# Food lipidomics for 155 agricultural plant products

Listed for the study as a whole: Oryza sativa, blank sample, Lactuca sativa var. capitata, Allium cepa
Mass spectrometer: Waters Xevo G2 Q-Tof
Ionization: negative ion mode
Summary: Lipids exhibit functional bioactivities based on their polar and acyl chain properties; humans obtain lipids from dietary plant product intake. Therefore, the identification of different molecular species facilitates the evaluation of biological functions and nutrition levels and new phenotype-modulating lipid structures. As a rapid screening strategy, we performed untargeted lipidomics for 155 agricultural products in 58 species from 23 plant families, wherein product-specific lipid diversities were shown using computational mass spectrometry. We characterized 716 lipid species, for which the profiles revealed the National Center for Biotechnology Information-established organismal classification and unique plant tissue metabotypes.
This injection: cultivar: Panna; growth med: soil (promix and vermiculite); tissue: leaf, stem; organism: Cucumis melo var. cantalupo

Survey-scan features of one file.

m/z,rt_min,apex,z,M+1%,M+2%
134.040,2.20,5.4e2,-,-,-
601.345,2.20,4.6e2,-,-,-
142.881,2.20,2.9e2,-,-,-
101.932,2.21,2.2e2,-,-,-
739.422,2.22,6.2e2,-,-,-
612.374,2.23,7.2e2,-,-,-
600.343,2.23,5.8e2,-,-,-
101.937,2.23,1.9e2,-,-,-
199.804,2.23,5.8e2,-,-,-
137.008,2.23,3.0e2,-,-,-
106.040,2.24,2.2e2,-,-,-
602.339,2.24,2.7e2,-,-,-
671.466,2.24,3.9e2,-,-,-
662.323,2.25,2.6e2,-,-,-
865.520,2.25,2.2e2,-,-,-
225.796,2.25,2.0e2,-,-,-
261.893,2.25,3.4e2,-,-,-
627.363,2.26,5.7e2,-,-,-
199.808,2.26,5.7e2,-,-,-
121.040,2.26,2.5e2,-,-,-
297.872,2.26,3.8e2,-,-,-
320.715,2.26,3.2e2,-,-,-
187.861,2.26,2.4e2,-,-,-
142.882,2.27,2.0e2,-,-,-
144.879,2.27,3.4e2,-,-,-
322.712,2.27,3.0e2,-,-,-
691.437,2.27,2.9e2,-,-,-
257.816,2.28,4.7e2,-,-,-
761.409,2.28,4.5e2,-,-,-
696.475,2.28,2.2e2,-,-,-
669.454,2.28,5.0e2,-,-,-
271.228,2.28,2.0e2,-,-,-
695.461,2.29,3.2e2,-,-,-
299.201,2.29,2.2e2,-,-,-
136.055,2.29,2.1e2,-,-,-
785.462,2.29,2.1e2,-,-,-
299.862,2.29,2.7e2,-,-,-
771.179,2.29,2.4e2,-,-,-
225.803,2.29,2.2e2,-,-,-
129.934,2.30,3.0e2,-,-,-
